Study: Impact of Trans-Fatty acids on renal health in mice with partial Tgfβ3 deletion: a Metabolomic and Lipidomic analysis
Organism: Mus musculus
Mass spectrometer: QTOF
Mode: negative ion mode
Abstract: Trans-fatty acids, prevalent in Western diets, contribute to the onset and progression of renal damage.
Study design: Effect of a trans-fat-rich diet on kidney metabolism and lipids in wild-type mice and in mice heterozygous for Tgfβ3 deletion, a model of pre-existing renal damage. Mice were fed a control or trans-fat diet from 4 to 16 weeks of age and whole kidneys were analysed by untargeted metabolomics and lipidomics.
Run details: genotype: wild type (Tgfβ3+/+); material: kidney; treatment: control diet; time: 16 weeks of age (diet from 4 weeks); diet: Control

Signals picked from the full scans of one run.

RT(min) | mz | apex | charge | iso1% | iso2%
0.80 | 202.859 | 1.6e3 | - | - | -
0.80 | 222.911 | 1.6e3 | - | - | -
0.80 | 237.938 | 1.5e3 | - | - | -
0.80 | 570.173 | 1.5e3 | - | - | -
0.80 | 203.014 | 1.4e3 | - | - | -
0.80 | 530.141 | 1.4e3 | - | - | -
0.82 | 274.869 | 3.8e3 | - | - | -
0.82 | 365.923 | 3.6e3 | - | - | -
0.82 | 289.906 | 3.2e3 | - | - | -
0.82 | 291.903 | 2.7e3 | - | - | -
0.82 | 231.967 | 2.3e3 | - | - | -
0.82 | 392.952 | 2.2e3 | - | - | -
0.82 | 114.026 | 2.1e3 | - | - | -
0.82 | 369.925 | 2.1e3 | - | - | -
0.82 | 217.931 | 2.0e3 | - | - | -
0.82 | 171.102 | 1.9e3 | - | - | -
0.82 | 1010.025 | 1.8e3 | - | - | -
0.82 | 511.964 | 1.6e3 | - | - | -
0.82 | 171.946 | 1.5e3 | - | - | -
0.82 | 125.097 | 1.3e3 | - | - | -
0.82 | 361.931 | 1.2e3 | - | - | -
0.82 | 587.979 | 1.2e3 | - | - | -
0.82 | 177.923 | 1.2e3 | - | - | -
0.82 | 133.905 | 1.2e3 | - | - | -
0.83 | 122.876 | 3.7e3 | - | - | -
0.83 | 144.959 | 3.5e3 | - | - | -
0.83 | 90.905 | 3.0e3 | - | - | -
0.83 | 134.865 | 2.9e3 | - | - | -
0.83 | 498.289 | 2.2e3 | - | - | -
0.83 | 201.039 | 2.1e3 | - | - | -
0.83 | 106.899 | 1.7e3 | - | - | -
0.83 | 93.910 | 1.7e3 | - | - | -
0.83 | 225.019 | 1.6e3 | - | - | -
0.83 | 437.947 | 1.3e3 | - | - | -
0.83 | 223.925 | 1.2e3 | - | - | -
0.83 | 232.975 | 1.1e3 | - | - | -
0.83 | 439.944 | 1.1e3 | - | - | -
0.83 | 201.113 | 1.1e3 | - | - | -
0.83 | 176.906 | 1.1e3 | - | - | -
0.83 | 241.052 | 1.1e3 | - | - | -
0.83 | 68.996 | 1.0e3 | - | - | -
0.85 | 382.002 | 3.4e3 | 1 | 40 | -
0.85 | 171.006 | 2.8e3 | - | - | -
0.85 | 242.176 | 2.7e3 | - | - | -
0.85 | 211.002 | 2.2e3 | - | - | -
0.85 | 178.993 | 1.8e3 | - | - | -
0.85 | 256.935 | 1.7e3 | - | - | -
0.85 | 126.936 | 1.5e3 | - | - | -
0.85 | 353.049 | 1.4e3 | - | - | -
0.85 | 182.058 | 1.2e3 | - | - | -
0.85 | 92.903 | 1.1e3 | - | - | -
0.85 | 229.010 | 1.1e3 | - | - | -
0.87 | 328.957 | 3.8e3 | - | - | -
0.87 | 375.951 | 3.0e3 | 1 | 31 | -
0.87 | 322.045 | 2.3e3 | - | - | -
0.87 | 330.953 | 1.8e3 | - | - | -
0.87 | 333.077 | 1.8e3 | - | - | -
0.87 | 188.949 | 1.6e3 | - | - | -
0.87 | 176.979 | 1.2e3 | - | - | -
0.87 | 172.868 | 1.1e3 | - | - | -
0.88 | 132.868 | 2.7e3 | - | - | -
0.88 | 215.052 | 2.1e3 | - | - | -
0.88 | 329.233 | 1.8e3 | - | - | -
0.88 | 311.083 | 1.3e3 | - | - | -
0.88 | 598.246 | 1.2e3 | - | - | -
0.88 | 269.131 | 1.2e3 | - | - | -
0.88 | 553.338 | 1.0e3 | - | - | -
0.90 | 251.096 | 3.6e3 | - | - | -
0.90 | 262.971 | 2.4e3 | - | - | -
0.90 | 197.061 | 2.3e3 | - | - | -
0.90 | 128.960 | 1.7e3 | - | - | -
0.90 | 235.926 | 1.5e3 | - | - | -
0.90 | 288.972 | 1.5e3 | - | - | -
0.90 | 227.071 | 1.4e3 | - | - | -
0.90 | 122.907 | 1.1e3 | - | - | -
0.90 | 391.961 | 1.1e3 | - | - | -
0.90 | 218.982 | 1.1e3 | - | - | -
0.90 | 629.134 | 1.1e3 | - | - | -
0.90 | 136.863 | 1.1e3 | - | - | -
0.90 | 209.085 | 1.0e3 | - | - | -
0.90 | 128.933 | 1.0e3 | - | - | -
0.92 | 409.109 | 3.9e3 | 1 | 35 | -
0.92 | 357.090 | 3.2e3 | - | - | -
0.92 | 317.082 | 3.0e3 | 1 | 31 | -
0.92 | 243.028 | 2.0e3 | - | - | -
0.92 | 465.980 | 1.8e3 | - | - | -
0.92 | 327.135 | 1.3e3 | - | - | -
0.92 | 303.944 | 1.3e3 | - | - | -
0.92 | 399.922 | 1.0e3 | - | - | -
0.93 | 330.979 | 2.7e3 | - | - | -
0.93 | 210.911 | 2.0e3 | - | - | -
0.93 | 368.089 | 1.9e3 | - | - | -
0.93 | 354.072 | 1.6e3 | - | - | -
0.93 | 1065.993 | 1.6e3 | - | - | -
0.95 | 166.920 | 3.9e3 | - | - | -
0.95 | 346.170 | 1.6e3 | - | - | -
0.95 | 280.063 | 1.1e3 | - | - | -
0.97 | 346.056 | 1.5e3 | - | - | -
0.97 | 172.960 | 1.3e3 | - | - | -
0.97 | 211.918 | 1.1e3 | - | - | -
0.98 | 163.897 | 2.4e3 | - | - | -
0.98 | 275.891 | 1.3e3 | - | - | -
0.98 | 274.910 | 1.3e3 | - | - | -
1.00 | 165.913 | 2.4e3 | - | - | -
1.00 | 255.106 | 1.5e3 | - | - | -
1.00 | 255.908 | 1.4e3 | - | - | -
1.00 | 147.902 | 1.2e3 | - | - | -
1.02 | 380.977 | 2.5e3 | - | - | -
1.02 | 259.023 | 2.1e3 | - | - | -
1.02 | 214.861 | 1.1e3 | - | - | -
1.02 | 154.904 | 1.0e3 | - | - | -
1.03 | 267.114 | 2.6e3 | - | - | -
1.03 | 558.120 | 2.5e3 | 1 | 36 | -
1.03 | 430.974 | 2.2e3 | - | - | -
1.03 | 459.203 | 1.2e3 | - | - | -
1.03 | 229.848 | 1.0e3 | - | - | -
1.03 | 348.096 | 1.0e3 | - | - | -
1.05 | 337.205 | 1.3e3 | - | - | -
1.05 | 221.155 | 1.2e3 | - | - | -
1.05 | 244.873 | 1.2e3 | - | - | -
1.07 | 230.854 | 1.6e3 | - | - | -
1.08 | 261.874 | 1.9e3 | - | - | -
1.10 | 290.091 | 1.7e3 | - | - | -
1.10 | 196.894 | 1.4e3 | - | - | -
1.12 | 347.093 | 3.1e3 | - | - | -
1.12 | 164.897 | 1.1e3 | - | - | -
1.17 | 407.280 | 1.9e3 | - | - | -
1.17 | 480.970 | 1.7e3 | - | - | -
1.17 | 371.209 | 1.0e3 | - | - | -
1.18 | 235.926 | 1.4e3 | - | - | -
1.18 | 1031.980 | 1.1e3 | - | - | -
1.20 | 283.137 | 3.8e3 | 1 | 20 | -
1.20 | 387.287 | 1.5e3 | - | - | -
1.20 | 61.989 | 1.4e3 | - | - | -
1.20 | 311.223 | 1.2e3 | - | - | -
1.27 | 213.056 | 1.7e3 | - | - | -
1.28 | 208.840 | 1.0e3 | - | - | -
1.30 | 530.967 | 1.5e3 | - | - | -
1.32 | 1077.997 | 1.3e3 | - | - | -
1.33 | 315.254 | 2.2e3 | - | - | -
1.33 | 229.010 | 1.1e3 | - | - | -
1.37 | 385.224 | 1.9e3 | - | - | -
1.38 | 164.928 | 1.6e3 | - | - | -
1.42 | 350.126 | 1.8e3 | - | - | -
1.42 | 1186.150 | 1.5e3 | 1 | 36 | -
1.42 | 95.953 | 1.3e3 | - | - | -
1.42 | 411.079 | 1.1e3 | - | - | -
1.43 | 333.135 | 1.7e3 | - | - | -
1.52 | 279.233 | 1.1e3 | - | - | -
1.55 | 580.963 | 1.2e3 | - | - | -
1.57 | 323.169 | 1.6e3 | - | - | -
1.58 | 293.211 | 1.2e3 | - | - | -
1.58 | 271.228 | 1.1e3 | - | - | -
1.60 | 917.520 | 1.1e3 | - | - | -
1.60 | 431.245 | 1.0e3 | - | - | -
1.65 | 664.065 | 3.6e3 | 1 | 41 | -
1.65 | 279.164 | 2.6e3 | - | - | -
1.65 | 485.140 | 1.4e3 | - | - | -
1.65 | 221.971 | 1.1e3 | - | - | -
1.67 | 255.233 | 2.1e3 | - | - | -
1.67 | 492.355 | 1.4e3 | - | - | -
1.70 | 277.185 | 2.8e3 | - | - | -
1.75 | 158.990 | 1.9e3 | - | - | -
1.75 | 267.196 | 1.3e3 | - | - | -
1.77 | 183.012 | 3.2e3 | - | - | -
1.77 | 184.016 | 1.1e3 | - | - | -
1.78 | 529.305 | 2.4e3 | 1 | 27 | -
1.78 | 379.156 | 1.5e3 | - | - | -
1.78 | 573.331 | 1.2e3 | - | - | -
1.80 | 197.028 | 2.0e3 | - | - | -
1.80 | 343.228 | 1.5e3 | - | - | -
1.82 | 319.228 | 1.9e3 | 1 | 30 | -
1.87 | 310.966 | 1.9e3 | - | - | -
1.87 | 235.926 | 1.6e3 | - | - | -
1.88 | 281.249 | 1.0e3 | - | - | -
1.90 | 184.003 | 1.2e3 | - | - | -
1.92 | 154.975 | 3.2e3 | - | - | -
1.92 | 303.030 | 1.1e3 | - | - | -
1.93 | 619.289 | 1.0e3 | - | - | -
1.95 | 459.276 | 1.3e3 | - | - | -
1.98 | 421.227 | 2.5e3 | 1 | 25 | -
2.00 | 248.081 | 2.7e3 | - | - | -
2.02 | 291.200 | 1.8e3 | - | - | -
2.05 | 531.273 | 2.8e3 | 1 | 26 | -
2.05 | 221.947 | 1.7e3 | - | - | -
2.05 | 386.238 | 1.2e3 | - | - | -
2.05 | 176.951 | 1.2e3 | - | - | -
2.07 | 450.264 | 3.1e3 | 1 | 27 | -
2.08 | 166.995 | 1.7e3 | - | - | -
2.08 | 410.238 | 1.3e3 | - | - | -
2.10 | 471.115 | 1.2e3 | - | - | -
2.12 | 393.172 | 2.4e3 | - | - | -
2.12 | 269.213 | 1.1e3 | - | - | -
2.13 | 538.316 | 1.5e3 | - | - | -
2.15 | 327.233 | 2.6e3 | - | - | -
2.17 | 279.233 | 1.2e3 | - | - | -
2.18 | 299.259 | 3.0e3 | 1 | 26 | -
2.18 | 568.267 | 2.9e3 | 1 | 38 | -
2.18 | 552.310 | 2.9e3 | - | - | -
2.18 | 502.285 | 2.1e3 | - | - | -
